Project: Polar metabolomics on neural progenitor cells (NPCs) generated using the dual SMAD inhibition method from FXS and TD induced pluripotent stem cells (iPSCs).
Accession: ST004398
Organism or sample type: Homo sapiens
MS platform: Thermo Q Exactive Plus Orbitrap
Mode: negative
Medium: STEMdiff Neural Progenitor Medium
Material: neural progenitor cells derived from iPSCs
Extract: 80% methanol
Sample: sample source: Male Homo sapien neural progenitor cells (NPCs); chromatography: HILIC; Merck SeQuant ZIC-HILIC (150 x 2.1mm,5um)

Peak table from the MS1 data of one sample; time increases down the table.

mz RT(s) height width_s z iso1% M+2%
149.071 282 3.1e5 56 - - -
205.072 283 9.7e5 54 - - -
185.046 283 7.6e5 53 - - -
144.019 283 5.3e5 47 - - -
126.030 283 5.3e5 73 - - -
244.084 283 5.2e5 23 1 5 -
197.083 283 4.7e5 41 - - -
269.116 283 4.5e5 29 - - -
167.056 283 4.5e5 77 - - -
164.057 283 4.4e5 60 - - -
180.041 283 4.3e5 31 - - -
106.043 283 3.7e5 9 - - -
171.030 283 3.5e5 17 - - -
204.052 283 3.2e5 13 - - -
195.052 283 3.1e5 38 - - -
186.067 283 3.1e5 47 - - -
198.041 283 2.6e5 38 - - -
254.080 283 2.5e5 7 - - -
134.059 283 2.5e5 6 - - -
174.086 283 2.3e5 41 - - -
156.031 283 2.3e5 10 - - -
129.045 283 2.3e5 33 - - -
217.092 283 2.2e5 10 - - -
308.127 283 2.2e5 53 - - -
101.982 283 2.2e5 14 - - -
226.092 283 2.0e5 4 - - -
219.052 283 1.9e5 13 - - -
173.065 283 1.9e5 21 - - -
217.109 283 1.9e5 27 - - -
203.068 283 1.8e5 13 - - -
191.093 285 1.1e6 71 - - -
159.030 285 1.1e6 50 - - -
174.066 285 1.1e6 73 - - -
115.014 285 1.1e6 40 - - -
158.071 285 1.0e6 73 - - -
199.062 285 7.9e5 60 - - -
118.003 285 6.8e5 13 - - -
84.019 285 6.4e5 27 - - -
201.089 285 6.3e5 71 - - -
172.051 285 6.3e5 26 - - -
217.073 285 6.0e5 58 - - -
147.055 285 5.7e5 30 - - -
190.061 285 5.5e5 68 - - -
108.032 285 5.4e5 28 - - -
136.014 285 5.3e5 38 - - -
187.081 285 4.9e5 28 - - -
216.052 285 4.9e5 14 - - -
141.020 285 4.5e5 16 - - -
197.057 285 4.3e5 17 - - -
137.054 285 4.1e5 51 - - -
99.055 285 4.0e5 289 - - -
176.093 285 4.0e5 20 - - -
182.056 285 4.0e5 40 - - -
164.065 285 4.0e5 53 - - -
168.077 285 3.9e5 41 - - -
194.056 285 3.8e5 54 - - -
189.089 285 3.8e5 26 - - -
179.093 285 3.6e5 67 - - -
231.089 285 3.4e5 10 - - -
195.067 285 3.3e5 33 - - -
156.041 285 3.2e5 23 - - -
296.127 285 3.2e5 21 - - -
281.116 285 3.2e5 11 - - -
199.081 285 3.1e5 44 - - -
201.041 285 3.0e5 17 - - -
203.076 285 2.9e5 6 - - -
148.014 285 2.8e5 44 - - -
163.025 285 2.8e5 19 - - -
165.066 285 2.8e5 18 - - -
209.067 285 2.8e5 24 - - -
72.008 285 2.7e5 191 - - -
215.105 285 2.7e5 23 - - -
165.030 285 2.6e5 16 - - -
129.029 285 2.5e5 65 - - -
153.041 285 2.4e5 6 - - -
142.061 285 2.4e5 19 - - -
265.085 285 2.4e5 9 - - -
167.045 285 2.3e5 40 - - -
260.115 285 2.3e5 6 - - -
126.066 285 2.3e5 36 - - -
208.062 285 2.3e5 16 - - -
178.081 285 2.2e5 28 - - -
151.025 285 2.2e5 26 - - -
202.109 285 2.2e5 14 - - -
224.069 285 2.2e5 4 - - -
169.061 285 2.1e5 10 - - -
247.095 285 2.0e5 13 - - -
214.092 285 2.0e5 11 - - -
178.025 285 1.9e5 10 - - -
307.106 285 1.8e5 4 - - -
292.096 285 1.8e5 17 - - -
211.062 285 1.8e5 10 - - -
250.094 285 1.7e5 4 - - -
286.106 285 1.7e5 7 - - -
147.038 285 1.7e5 17 - - -
225.053 285 1.5e5 4 - - -
193.036 285 1.5e5 9 - - -
302.101 285 1.4e5 4 - - -
178.017 286 5.8e5 16 - - -
147.044 288 2.1e5 10 - - -
83.032 289 2.8e5 24 - - -
94.037 289 1.8e5 7 - - -
148.087 289 1.5e5 10 - - -
170.996 290 3.0e5 37 - - -
338.037 290 2.8e5 13 1 10 -
204.064 290 2.0e5 7 - - -
195.088 290 1.7e5 10 - - -
351.133 292 4.8e5 12 1 20 -
112.984 292 1.8e5 23 - - -
201.041 293 2.4e5 10 - - -
125.054 293 2.0e5 7 - - -
203.076 293 1.9e5 14 - - -
173.065 293 1.8e5 11 - - -
188.065 293 1.8e5 14 - - -
145.039 293 1.7e5 7 - - -
219.052 293 1.7e5 7 - - -
165.066 293 1.4e5 7 - - -
109.051 293 1.4e5 7 - - -
106.036 295 3.8e5 6 - - -
108.027 295 2.0e5 44 - - -
206.057 295 1.8e5 11 - - -
133.014 295 1.3e5 6 - - -
221.058 295 1.2e5 4 - - -
110.071 296 2.1e5 10 - - -
185.111 296 1.6e5 11 - - -
358.881 298 1.5e5 31 - - -
122.966 299 1.5e5 11 - - -
257.925 299 1.3e5 9 - - -
191.019 300 2.7e5 37 - - -
162.959 300 2.5e5 36 - - -
171.138 300 2.5e5 37 - - -
298.914 300 2.1e5 45 - - -
171.102 300 1.6e5 7 - - -
103.998 300 1.5e5 9 - - -
143.070 300 1.4e5 7 - - -
80.010 300 1.3e5 9 - - -
206.046 300 1.3e5 6 - - -
169.097 302 2.7e5 58 - - -
232.925 302 1.7e5 29 - - -
91.039 303 2.7e5 21 - - -
106.036 305 3.7e5 9 - - -
220.936 305 1.4e5 20 - - -
233.079 305 1.2e5 4 - - -
89.031 306 5.1e5 6 - - -
100.984 306 3.8e5 184 - - -
96.968 306 2.8e5 10 - - -
171.030 306 2.3e5 14 - - -
87.007 308 1.1e6 21 - - -
270.976 308 1.1e6 15 - - -
192.997 308 3.3e5 14 - - -
289.986 308 1.9e5 9 - - -
122.024 308 1.9e5 23 - - -
228.932 308 1.4e5 24 - - -
320.896 308 1.3e5 46 - - -
288.986 309 1.0e6 14 - - -
141.020 309 3.1e5 11 - - -
287.990 309 2.8e5 15 - - -
336.899 309 2.3e5 37 - - -
110.071 309 2.3e5 7 - - -
276.932 309 2.1e5 17 - - -
120.032 309 1.7e5 16 - - -
221.012 309 1.5e5 13 - - -
348.953 309 1.5e5 14 1 16 -
71.012 310 4.3e5 23 - - -
215.057 310 3.5e5 11 - - -
197.057 310 3.2e5 26 - - -
201.041 310 3.0e5 13 - - -
229.073 310 2.9e5 9 - - -
96.976 310 2.9e5 46 - - -
163.069 310 2.8e5 20 - - -
73.028 310 2.7e5 31 - - -
188.065 310 2.2e5 9 - - -
163.050 310 2.2e5 33 - - -
293.127 310 1.9e5 6 - - -
366.964 310 1.8e5 16 - - -
217.035 310 1.8e5 11 - - -
120.043 310 1.5e5 9 - - -
243.107 310 1.5e5 4 - - -
274.095 310 1.4e5 4 - - -
115.020 312 4.4e5 13 - - -
154.946 312 3.6e5 31 - - -
269.979 312 3.2e5 13 - - -
216.052 312 3.1e5 21 - - -
181.072 312 2.8e5 11 - - -
102.055 312 2.7e5 23 - - -
192.088 312 2.7e5 19 - - -
207.052 312 2.7e5 21 - - -
181.051 312 2.6e5 11 - - -
199.081 312 2.5e5 14 - - -
188.082 312 2.3e5 23 - - -
89.433 312 2.2e5 11 - - -
88.616 312 2.2e5 11 - - -
189.045 312 1.7e5 9 - - -
211.082 312 1.6e5 10 - - -
178.025 312 1.6e5 6 - - -
259.132 312 1.3e5 4 - - -
303.112 312 1.2e5 4 - - -
172.957 313 1.2e6 36 - - -
92.032 313 5.2e5 17 - - -
226.084 313 3.8e5 17 - - -
134.046 313 2.9e5 21 - - -
232.120 313 2.3e5 7 - - -
262.095 313 1.8e5 11 - - -
224.068 313 1.8e5 7 - - -
115.002 313 1.7e5 6 - - -
298.142 313 1.5e5 4 - - -
122.031 313 1.3e5 6 - - -
89.033 315 3.6e5 7 - - -
198.954 315 2.7e5 58 - - -
89.020 316 9.9e5 7 - - -
96.968 316 2.5e5 13 - - -
171.102 316 1.9e5 6 - - -
283.164 316 1.8e5 10 - - -
258.921 317 3.8e5 44 - - -
125.054 317 1.8e5 6 - - -
106.037 319 4.2e5 10 - - -
112.003 319 3.7e5 9 - - -
106.036 319 3.6e5 18 - - -
168.077 319 3.4e5 10 - - -
139.014 319 3.3e5 10 - - -
106.043 319 3.1e5 9 - - -
101.982 319 3.0e5 7 - - -
171.138 319 2.7e5 138 - - -
103.039 319 2.7e5 46 - - -
83.032 319 2.5e5 16 - - -
209.067 319 2.5e5 9 - - -
126.066 319 2.4e5 7 - - -
166.025 319 2.3e5 17 - - -
142.061 319 2.3e5 13 - - -
96.019 319 2.1e5 10 - - -
156.040 319 2.1e5 16 - - -
215.105 319 2.1e5 19 - - -
153.041 319 2.0e5 13 - - -
129.045 319 2.0e5 6 - - -
175.098 319 1.9e5 13 - - -
93.019 319 1.8e5 7 - - -
102.018 319 1.8e5 6 - - -
147.075 319 1.7e5 17 - - -
203.076 319 1.5e5 16 - - -
146.965 320 3.6e5 6 - - -
91.021 320 2.7e5 17 - - -
112.984 320 1.9e5 16 - - -
178.081 320 1.6e5 6 - - -
322.069 322 6.2e5 4 - - -
235.953 322 2.9e5 9 - - -
122.054 322 2.4e5 20 - - -
313.931 322 1.6e5 7 - - -
122.043 322 1.5e5 9 - - -
299.066 322 2.5e5 6 - - -
100.998 323 5.0e5 9 - - -
106.043 323 3.0e5 10 - - -
189.089 323 3.0e5 10 - - -
141.020 323 2.8e5 6 - - -
174.030 323 2.2e5 14 - - -
208.062 323 2.0e5 6 - - -
489.034 323 1.9e5 6 - - -
156.031 323 1.9e5 8 - - -
160.087 323 1.8e5 18 - - -
103.029 323 1.5e5 11 - - -
182.963 323 1.4e5 11 - - -
174.049 323 1.2e5 6 - - -
411.057 323 1.1e6 7 1 16 9
519.155 323 1.9e5 7 - - -
199.170 325 2.6e5 129 - - -
163.025 325 1.4e5 7 - - -
419.043 325 4.7e5 6 1 18 -
117.020 326 7.4e5 7 - - -
437.053 326 1.8e5 8 - - -
280.079 326 1.7e5 6 - - -
130.050 326 1.5e5 6 - - -
418.046 326 1.4e5 7 - - -
513.146 326 3.7e5 30 1 17 -
277.071 327 1.5e5 8 - - -
434.172 329 1.2e6 12 1 22 -
678.306 329 1.4e5 13 1 51 -
448.179 329 3.2e5 36 - - -
164.071 330 2.1e5 7 - - -
131.060 330 1.7e5 6 - - -
272.127 330 1.2e5 4 - - -
237.055 332 5.6e5 6 - - -
237.051 332 4.1e5 6 - - -
241.092 332 1.7e5 8 - - -
228.100 332 1.6e5 8 - - -
267.066 332 1.6e5 7 - - -
401.161 332 1.2e5 6 - - -
226.073 333 6.8e5 3 - - -
253.086 333 6.2e5 3 - - -
242.105 333 5.9e5 3 - - -
243.100 333 5.9e5 3 - - -
252.100 333 5.1e5 4 - - -
79.954 333 4.5e5 14 - - -
223.073 333 4.4e5 6 - - -
224.094 333 4.4e5 3 - - -
267.100 333 3.6e5 4 - - -
269.116 333 3.6e5 7 - - -
240.098 333 3.5e5 14 - - -
251.070 333 3.4e5 11 - - -
269.081 333 3.3e5 11 - - -
221.067 333 3.2e5 4 - - -
119.048 333 3.1e5 21 - - -
222.078 333 3.1e5 7 - - -
234.100 333 3.0e5 3 - - -
236.079 333 2.8e5 8 - - -
231.100 333 2.4e5 10 - - -
242.068 333 2.1e5 3 - - -
228.052 333 2.0e5 8 - - -
256.120 333 1.9e5 6 - - -
267.074 333 1.6e5 8 - - -
237.111 333 5.5e5 17 - - -
235.327 333 4.0e5 8 - - -
238.875 333 4.0e5 11 - - -
473.175 333 2.8e5 6 - - -
212.075 334 2.2e5 21 - - -
97.107 334 2.0e5 10 - - -
240.084 334 1.8e5 10 - - -
269.249 334 1.3e5 6 - - -
299.092 336 5.5e5 10 - - -
275.047 336 2.0e5 14 - - -
414.155 336 1.8e5 15 - - -
193.065 337 4.1e5 11 - - -
137.060 337 2.9e5 27 - - -
238.878 337 2.9e5 7 - - -
204.052 337 2.5e5 18 - - -
250.084 337 2.0e5 13 - - -
122.054 337 1.7e5 33 - - -
277.071 339 2.3e5 10 - - -
238.873 339 2.1e5 7 - - -
103.029 339 1.5e5 6 - - -
165.066 339 1.5e5 8 - - -
235.324 339 1.7e5 10 - - -
225.089 340 9.4e5 20 - - -
228.089 340 8.2e5 19 - - -
237.130 340 4.9e5 5 - - -
255.100 340 4.6e5 18 - - -
266.116 340 3.1e5 6 - - -
235.329 340 2.8e5 6 - - -
239.068 340 2.7e5 11 - - -
124.014 340 2.6e5 20 - - -
226.109 340 2.3e5 17 - - -
271.095 340 2.3e5 7 - - -
231.088 340 2.2e5 4 - - -
253.121 340 2.0e5 4 - - -
227.093 340 1.8e5 4 - - -
260.077 340 1.7e5 41 - - -
285.110 340 1.6e5 20 - - -
224.057 340 1.5e5 4 - - -
245.115 340 1.5e5 11 - - -
241.091 340 1.5e5 6 - - -
290.116 340 1.3e5 4 - - -
283.131 340 1.2e5 13 - - -
265.084 340 1.2e5 20 - - -
237.118 340 3.3e5 6 - - -
264.100 340 2.2e5 20 - - -
294.111 340 2.1e5 6 - - -
72.992 341 3.6e5 16 - - -
72.008 341 2.3e5 111 - - -
85.003 341 2.2e5 7 - - -
82.048 341 1.7e5 17 - - -
276.100 342 1.4e5 14 - - -
94.037 343 1.9e5 46 - - -
156.040 343 1.8e5 8 - - -
411.108 344 5.9e5 10 1 16 -
76.987 344 5.4e5 13 - - -
203.057 344 4.9e5 23 - - -
95.060 344 3.9e5 110 - - -
190.061 344 3.9e5 18 - - -
154.061 344 3.7e5 24 - - -
207.088 344 3.6e5 18 - - -
172.051 344 3.6e5 21 - - -
119.035 344 3.0e5 13 - - -
125.071 344 2.7e5 28 - - -
137.054 344 2.5e5 23 - - -
151.069 344 2.4e5 44 - - -
121.003 344 2.3e5 17 - - -
170.071 344 2.3e5 17 - - -
141.020 344 2.2e5 11 - - -
139.014 344 2.2e5 20 - - -
127.014 344 2.2e5 14 - - -
134.054 344 2.2e5 24 - - -
123.066 344 2.1e5 17 - - -
139.061 344 2.0e5 24 - - -
124.058 344 2.0e5 58 - - -
162.041 344 1.7e5 10 - - -
202.109 344 1.3e5 7 - - -
335.068 345 1.8e5 14 - - -
117.019 346 1.0e6 6 - - -
498.176 346 8.8e5 31 - - -
148.043 346 7.5e5 14 - - -
158.071 346 6.7e5 20 - - -
155.035 346 5.9e5 18 - - -
170.046 346 4.5e5 17 - - -
148.062 346 4.0e5 20 - - -
149.054 346 3.6e5 30 - - -
499.167 346 3.5e5 17 1 24 -
219.088 346 3.4e5 23 - - -
212.057 346 3.3e5 18 - - -
144.019 346 3.2e5 18 - - -
155.045 346 3.1e5 92 - - -
213.078 346 3.0e5 16 - - -
215.093 346 3.0e5 85 - - -
